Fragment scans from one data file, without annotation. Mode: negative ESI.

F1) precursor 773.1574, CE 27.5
```
69.0332[24]
71.0125[27]
95.0128[50]
96.9591[49]
97.0281[27]
107.0129[86]
111.0074[25]
123.0078[123]
124.0156[32]
125.0234[928]
126.0265[29]
139.0026[31]
140.0102[42]
166.9979[44]
168.0058[84]
169.0135[1000]
170.0167[27]
191.0334[24]
211.0245[55]
295.0458[105]
300.9990[31]
313.0562[38]
447.0570[26]
465.0657[40]
603.1342[72]
617.0800[51]
621.1458[157]
773.1559[350]
```

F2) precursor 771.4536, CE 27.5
```
59.0125[106]
71.0125[454]
73.0278[54]
78.9578[96]
87.0078[59]
97.0284[66]
99.0077[84]
101.0230[72]
109.0646[119]
163.1118[85]
171.1015[103]
181.1233[86]
197.1182[71]
199.1330[99]
207.1022[457]
209.1179[136]
225.1127[306]
243.1252[63]
253.0927[155]
255.2327[76]
274.1743[78]
277.2173[1000]
278.2206[176]
279.2314[107]
461.2017[78]
721.4185[81]
739.4213[214]
771.4537[274]
```

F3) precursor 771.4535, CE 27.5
```
59.0126[247]
71.0125[750]
78.9578[68]
85.0282[65]
89.0232[70]
97.0284[83]
99.0076[155]
101.0229[71]
109.0648[185]
125.0962[101]
135.0811[58]
163.1118[266]
171.1017[189]
181.1228[269]
197.1180[69]
199.1339[256]
207.1021[860]
209.1170[76]
225.1128[837]
235.0831[64]
243.1231[164]
253.0927[137]
277.2173[1000]
278.2202[114]
461.2029[181]
721.4147[132]
739.4294[326]
771.4547[629]
```

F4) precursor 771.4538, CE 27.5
```
59.0125[161]
71.0125[390]
78.9578[76]
87.0075[39]
99.0077[49]
101.0231[43]
109.0647[72]
113.0238[52]
163.1122[75]
171.1014[79]
181.1226[74]
199.1334[39]
207.1021[346]
211.1328[131]
225.1129[203]
235.0813[50]
249.1858[36]
253.0929[103]
273.1710[105]
274.1749[82]
277.2173[1000]
278.2209[241]
279.2259[37]
461.2030[45]
697.4264[38]
721.4134[72]
739.4259[134]
771.4549[192]
```

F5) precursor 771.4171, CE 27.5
```
59.0125[146]
71.0125[105]
83.0489[77]
85.0282[78]
89.0231[60]
96.9589[133]
97.0283[67]
101.0233[102]
109.0648[308]
163.1122[188]
171.1018[195]
197.1180[159]
207.1021[578]
209.1178[1000]
211.1333[167]
225.1126[252]
227.1283[131]
229.1437[64]
235.0822[123]
237.1490[51]
253.0926[307]
307.1924[61]
309.2068[67]
325.2021[325]
327.2177[667]
328.2210[55]
461.2021[82]
771.4185[254]
```

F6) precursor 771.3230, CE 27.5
```
59.0125[438]
61.9871[411]
71.0127[114]
80.9639[99]
83.0124[124]
96.9589[360]
107.0489[122]
161.0964[324]
161.1328[154]
169.0131[122]
187.1121[397]
189.0915[290]
205.1235[198]
207.1023[113]
223.1332[135]
249.1130[188]
267.1236[229]
269.0821[311]
283.0980[143]
299.0929[233]
311.0926[381]
314.1160[460]
315.1216[128]
326.1163[335]
329.1395[1000]
341.1391[577]
411.1653[235]
771.3232[820]
```

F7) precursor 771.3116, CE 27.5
```
78.9578[40]
79.9561[34]
96.9589[1000]
```

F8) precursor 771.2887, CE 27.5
```
59.0125[152]
61.9870[162]
71.0126[152]
73.0282[79]
85.0283[31]
89.0234[32]
96.9588[105]
101.0234[42]
113.0234[37]
122.0602[41]
132.0444[85]
134.0603[229]
213.1027[329]
239.1190[153]
251.0825[42]
251.1185[49]
267.1138[136]
279.1141[109]
285.1247[110]
316.1454[56]
327.1350[89]
329.1395[57]
341.1395[36]
358.1561[178]
370.1548[33]
592.2343[31]
727.2983[1000]
728.3030[191]
```

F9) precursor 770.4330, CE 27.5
```
61.9871[1000]
80.9639[46]
211.1334[65]
212.1371[50]
277.2172[40]
278.2210[37]
279.2231[27]
```

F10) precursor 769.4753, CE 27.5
```
59.0126[46]
71.0126[29]
83.0127[22]
101.0232[37]
113.0234[20]
125.0961[20]
171.1016[20]
209.1176[82]
235.0815[66]
253.0928[103]
273.1708[601]
274.1746[40]
277.2173[1000]
278.2207[79]
```

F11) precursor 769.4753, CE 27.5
```
59.0126[46]
71.0126[29]
83.0127[22]
101.0232[37]
113.0234[20]
125.0961[20]
171.1016[20]
209.1176[82]
235.0815[66]
253.0928[103]
273.1708[601]
274.1746[40]
277.2173[1000]
278.2207[79]
```

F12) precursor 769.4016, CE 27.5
```
59.0125[73]
69.0334[54]
71.0125[76]
89.0233[28]
97.0647[19]
101.0233[45]
111.0803[52]
113.0236[27]
125.0960[30]
151.1119[40]
153.1277[24]
161.0960[44]
169.1225[44]
171.1018[42]
179.1072[74]
197.1177[902]
198.1207[45]
207.1017[20]
209.1181[66]
211.1339[37]
223.0972[27]
225.1123[25]
241.1068[35]
253.0927[46]
291.1965[30]
309.2063[62]
769.4012[1000]
```

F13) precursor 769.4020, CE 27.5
```
59.0125[133]
61.9870[142]
69.0332[42]
71.0125[93]
101.0233[60]
109.0648[40]
111.0805[37]
125.0234[63]
125.0961[52]
161.0965[36]
169.0139[80]
171.1019[144]
179.1073[106]
197.1176[1000]
198.1211[39]
207.1023[54]
209.1176[222]
211.1336[39]
223.0976[55]
225.1122[114]
227.1285[45]
241.1082[57]
253.0922[100]
289.1812[88]
300.9997[45]
309.2065[72]
477.2009[39]
769.4021[935]
```

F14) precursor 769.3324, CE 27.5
```
59.0125[24]
61.9871[148]
63.9612[17]
71.0126[94]
73.0282[26]
78.9846[65]
79.9560[159]
80.9639[828]
85.0281[36]
87.0076[30]
94.9796[185]
96.9588[91]
97.0283[27]
99.0074[17]
101.0232[41]
106.9797[34]
122.9746[37]
125.0234[68]
134.9746[54]
148.9903[74]
152.9853[66]
164.9854[150]
169.0130[46]
206.9962[29]
209.1178[53]
225.0068[228]
299.9911[19]
769.3326[1000]
```

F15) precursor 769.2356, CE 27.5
```
61.9871[46]
96.9589[44]
216.0056[26]
244.0009[22]
299.9911[1000]
300.9959[108]
```

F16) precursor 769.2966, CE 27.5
```
61.9870[45]
78.9578[41]
79.9561[41]
96.9589[1000]
```

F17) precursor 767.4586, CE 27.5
```
59.0125[165]
71.0125[27]
80.9638[24]
183.1385[41]
211.1334[774]
212.1371[42]
235.0817[49]
253.0927[76]
277.2173[1000]
278.2209[77]
447.2253[25]
```

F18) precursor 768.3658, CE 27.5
```
61.9870[1000]
```

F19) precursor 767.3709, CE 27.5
```
60.9918[188]
88.9868[1000]
89.0232[69]
125.0233[24]
169.0137[32]
```

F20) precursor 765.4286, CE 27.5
```
59.0125[80]
183.1386[57]
211.1334[1000]
212.1368[53]
253.0922[27]
447.2237[104]
623.3415[24]
```

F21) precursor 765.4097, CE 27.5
```
71.0125[89]
78.9846[59]
79.9561[151]
80.9639[813]
85.0283[22]
87.0074[32]
94.9796[193]
97.0284[19]
101.0234[36]
106.9798[44]
122.9748[42]
125.0234[31]
134.9750[50]
136.9904[21]
148.9904[76]
152.9854[80]
164.9855[131]
206.9967[37]
225.0069[240]
255.2322[22]
509.1698[28]
765.4097[1000]
```

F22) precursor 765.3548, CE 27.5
```
60.9918[173]
88.9868[1000]
89.0233[71]
```

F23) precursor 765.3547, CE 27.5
```
60.9918[175]
88.0028[26]
88.9868[1000]
89.0231[87]
```

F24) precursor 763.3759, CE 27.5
```
59.0126[181]
60.9918[205]
61.9872[209]
71.0126[175]
72.9917[172]
75.0074[91]
83.0488[94]
87.0074[191]
88.9868[1000]
89.0232[122]
96.9590[200]
101.0232[118]
109.0648[118]
113.0236[65]
125.0234[90]
163.1123[104]
169.0135[91]
171.1018[281]
207.1021[432]
209.1177[659]
211.1340[354]
225.1130[178]
227.1288[136]
397.1350[144]
461.2000[65]
635.3035[95]
653.3223[145]
671.3286[105]
```

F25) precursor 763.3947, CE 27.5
```
63.9611[22]
71.0126[90]
73.0280[23]
78.9845[77]
79.9561[141]
80.9639[889]
85.0282[39]
87.0076[31]
94.9796[218]
97.0279[27]
101.0232[41]
106.9796[40]
122.9746[45]
125.0234[25]
134.9747[55]
148.9906[64]
152.9855[83]
164.9855[122]
206.9962[26]
225.0071[217]
255.2330[28]
507.1538[28]
763.3942[1000]
```

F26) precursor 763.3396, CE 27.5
```
60.9918[183]
61.9870[215]
72.9918[27]
75.0076[25]
88.9868[1000]
89.0231[29]
171.1018[22]
197.1177[47]
209.1178[73]
211.1336[52]
273.1714[20]
```

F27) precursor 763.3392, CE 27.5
```
60.9918[181]
88.9868[1000]
89.0231[31]
209.1177[27]
```

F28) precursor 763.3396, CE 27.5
```
60.9918[183]
61.9870[215]
72.9918[27]
75.0076[25]
88.9868[1000]
89.0231[29]
171.1018[22]
197.1177[47]
209.1178[73]
211.1336[52]
273.1714[20]
```

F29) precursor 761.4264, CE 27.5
```
59.0123[111]
61.9870[624]
68.9604[102]
70.0889[546]
185.1175[298]
211.1341[313]
277.2169[1000]
419.7964[138]
```

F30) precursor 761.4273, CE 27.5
```
61.9870[230]
86.9277[220]
185.1176[723]
209.1185[275]
211.1331[774]
222.2742[220]
247.0963[234]
277.2159[1000]
447.3885[248]
511.1816[201]
686.1873[225]
```

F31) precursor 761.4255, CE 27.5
```
58.9871[169]
59.0124[156]
61.9867[378]
71.0125[755]
80.9637[209]
97.0477[159]
164.9853[220]
171.1021[547]
194.8975[166]
209.1179[256]
253.0918[192]
277.2172[295]
279.2321[344]
281.2483[1000]
583.4532[189]
592.7313[188]
```

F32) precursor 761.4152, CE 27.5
```
63.9608[22]
71.0126[102]
73.0282[21]
78.9848[79]
79.9561[153]
80.9639[1000]
85.0282[31]
87.0076[44]
94.9796[226]
101.0234[31]
106.9798[44]
122.9746[37]
125.0234[44]
134.9749[71]
148.9906[68]
152.9853[83]
164.9857[150]
206.9965[32]
225.0069[220]
255.2329[23]
505.1750[22]
761.4150[869]
```

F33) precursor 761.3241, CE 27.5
```
60.9918[195]
87.0077[21]
88.9868[1000]
89.0232[42]
201.1124[23]
209.1176[30]
```

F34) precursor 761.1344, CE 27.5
```
59.0124[35]
71.0125[76]
101.0232[27]
107.0130[49]
123.0078[64]
125.0233[313]
133.0284[181]
134.0362[33]
135.0441[646]
151.0026[40]
161.0235[508]
169.0134[606]
177.0549[49]
179.0342[753]
180.0376[26]
203.0346[37]
221.0445[64]
229.0502[27]
233.0450[43]
251.0555[62]
285.0404[224]
300.9986[30]
305.0671[67]
313.0569[55]
323.0770[394]
475.0880[1000]
476.0925[103]
609.1243[29]
```

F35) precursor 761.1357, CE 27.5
```
71.0125[22]
107.0128[23]
113.0233[20]
123.0077[55]
125.0234[136]
133.0286[115]
135.0442[279]
151.0028[24]
161.0236[517]
169.0134[182]
177.0547[21]
179.0342[238]
211.0227[22]
263.0562[28]
285.0404[78]
300.9987[35]
313.0565[39]
323.0772[271]
324.0804[22]
475.0883[1000]
476.0920[102]
609.1264[21]
```

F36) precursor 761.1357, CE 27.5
```
71.0125[22]
107.0128[23]
113.0233[20]
123.0077[55]
125.0234[136]
133.0286[115]
135.0442[279]
151.0028[24]
161.0236[517]
169.0134[182]
177.0547[21]
179.0342[238]
211.0227[22]
263.0562[28]
285.0404[78]
300.9987[35]
313.0565[39]
323.0772[271]
324.0804[22]
475.0883[1000]
476.0920[102]
609.1264[21]
```

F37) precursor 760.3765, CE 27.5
```
59.0126[162]
61.9871[54]
66.9580[32]
71.0125[173]
72.9919[39]
73.0283[42]
82.9529[1000]
83.0237[380]
84.0078[812]
84.9499[465]
85.0034[38]
85.0281[36]
87.0076[74]
89.0230[141]
101.0232[120]
113.0234[61]
119.0335[51]
125.0236[86]
143.0341[27]
161.0452[30]
179.0555[28]
235.0818[45]
277.2170[418]
278.2186[44]
397.1349[454]
398.1364[47]
415.1460[170]
700.3402[35]
```

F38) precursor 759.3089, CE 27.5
```
60.9918[187]
61.9870[21]
88.9868[1000]
89.0232[37]
211.1339[31]
```

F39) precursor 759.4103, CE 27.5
```
60.0572[122]
60.0602[118]
61.0802[97]
71.0125[370]
78.9577[232]
95.0043[94]
126.1034[112]
171.1018[306]
181.9682[102]
199.1338[157]
207.1011[154]
209.1174[713]
227.1287[634]
253.0928[271]
253.2167[375]
255.2334[129]
277.2174[1000]
279.2326[290]
331.1564[118]
418.4283[114]
463.2213[187]
664.1968[113]
723.4327[184]
```

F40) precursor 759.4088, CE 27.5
```
61.9870[290]
72.0230[206]
78.9576[322]
83.0469[204]
152.9950[311]
211.1334[1000]
287.2810[234]
293.2124[753]
524.5286[205]
710.6878[237]
```

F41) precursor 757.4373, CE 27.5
```
59.0125[81]
71.0126[53]
82.9529[40]
83.0490[59]
89.0231[37]
96.9590[32]
101.0233[60]
125.0232[23]
129.0910[28]
163.1121[36]
165.1277[27]
169.0132[28]
169.1223[54]
171.1021[32]
181.1227[38]
197.1177[72]
199.1334[29]
209.1178[1000]
210.1211[92]
211.1338[131]
227.1285[132]
235.0816[37]
253.0922[200]
293.2128[77]
295.2259[29]
309.2076[24]
311.2227[739]
312.2260[68]
```

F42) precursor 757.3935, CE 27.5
```
61.9870[562]
78.9577[633]
80.9644[198]
152.9947[359]
207.1018[487]
225.1135[501]
248.0369[250]
277.2171[1000]
403.0702[194]
461.2031[283]
614.3698[219]
721.4181[467]
744.3738[272]
757.3895[763]
```

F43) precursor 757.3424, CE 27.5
```
59.0125[85]
61.9871[123]
71.0125[160]
82.9529[172]
83.0238[124]
83.0492[73]
88.9870[40]
96.9589[192]
101.0232[53]
109.0648[136]
163.1120[123]
169.0132[37]
171.1017[60]
181.1225[52]
207.1022[442]
208.1053[38]
209.1178[1000]
210.1213[69]
225.1127[284]
227.1288[155]
235.0815[48]
253.0916[104]
300.9994[31]
461.2026[100]
635.3063[41]
653.3140[40]
671.3292[102]
672.3342[31]
```

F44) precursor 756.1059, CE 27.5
```
71.0126[58]
95.0126[62]
96.9590[70]
107.0128[89]
108.0209[57]
123.0077[210]
125.0235[807]
138.0186[161]
139.0032[49]
140.0104[52]
151.0030[66]
166.9982[59]
168.0057[87]
169.0135[1000]
179.0340[69]
211.0236[72]
295.0458[91]
301.0027[49]
301.0352[47]
313.0570[182]
447.0568[112]
465.0676[315]
573.0879[52]
586.0833[49]
604.0929[65]
617.0782[534]
618.0795[64]
756.1022[187]
```

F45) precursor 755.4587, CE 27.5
```
59.0124[40]
71.0124[48]
78.9575[21]
83.0489[37]
101.0232[33]
161.0450[21]
163.1121[34]
165.1273[29]
209.1178[958]
210.1205[68]
227.1281[99]
235.0818[55]
253.0930[84]
259.1550[22]
277.2174[1000]
278.2205[99]
```

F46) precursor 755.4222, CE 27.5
```
59.0125[42]
71.0125[41]
83.0490[44]
89.0232[25]
101.0232[34]
111.0804[55]
163.1118[40]
165.1272[25]
169.1228[26]
197.1176[262]
209.1177[1000]
210.1212[60]
211.1337[48]
227.1285[124]
235.0816[30]
253.0927[159]
263.2016[20]
291.1968[113]
309.2071[407]
310.2116[30]
```

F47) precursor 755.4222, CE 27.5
```
59.0125[43]
71.0125[41]
83.0489[45]
89.0231[24]
101.0231[22]
111.0804[63]
163.1120[47]
165.1274[22]
169.1225[26]
197.1177[296]
209.1177[1000]
210.1208[55]
211.1333[45]
227.1285[123]
235.0820[29]
253.0928[122]
291.1966[137]
309.2071[389]
310.2101[31]
```

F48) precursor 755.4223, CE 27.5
```
59.0125[56]
61.9871[43]
70.0434[25]
71.0124[42]
83.0491[54]
89.0231[26]
96.9590[83]
101.0233[37]
121.1010[21]
125.0963[27]
163.1119[33]
171.1018[130]
185.1174[33]
197.1173[24]
209.1177[1000]
210.1212[58]
211.1334[540]
212.1368[27]
227.1285[173]
235.0820[48]
251.1665[29]
253.0926[121]
291.1966[384]
292.2010[34]
309.2067[75]
527.2859[22]
```

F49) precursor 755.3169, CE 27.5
```
61.9870[21]
78.9578[60]
79.9561[35]
96.9589[1000]
209.1177[64]
309.2073[22]
```

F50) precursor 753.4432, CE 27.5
```
59.0125[168]
71.0125[28]
89.0232[21]
101.0232[29]
169.1227[47]
197.1177[804]
198.1214[40]
235.0810[41]
253.0925[79]
277.2172[1000]
278.2207[72]
```

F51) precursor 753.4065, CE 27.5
```
59.0125[56]
71.0126[69]
83.0490[57]
89.0232[34]
97.0646[47]
101.0233[35]
113.0237[22]
151.1120[42]
163.1122[50]
165.1277[81]
169.0131[23]
171.1025[23]
181.1227[61]
191.1072[36]
209.1178[1000]
210.1214[56]
211.1330[30]
227.1284[178]
235.0817[32]
245.1908[61]
253.0925[87]
263.2019[98]
289.1810[123]
307.1914[318]
308.1954[35]
445.2071[74]
543.2796[56]
```

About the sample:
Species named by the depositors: Triadica sebifera
Instrument: Q Exactive
Study: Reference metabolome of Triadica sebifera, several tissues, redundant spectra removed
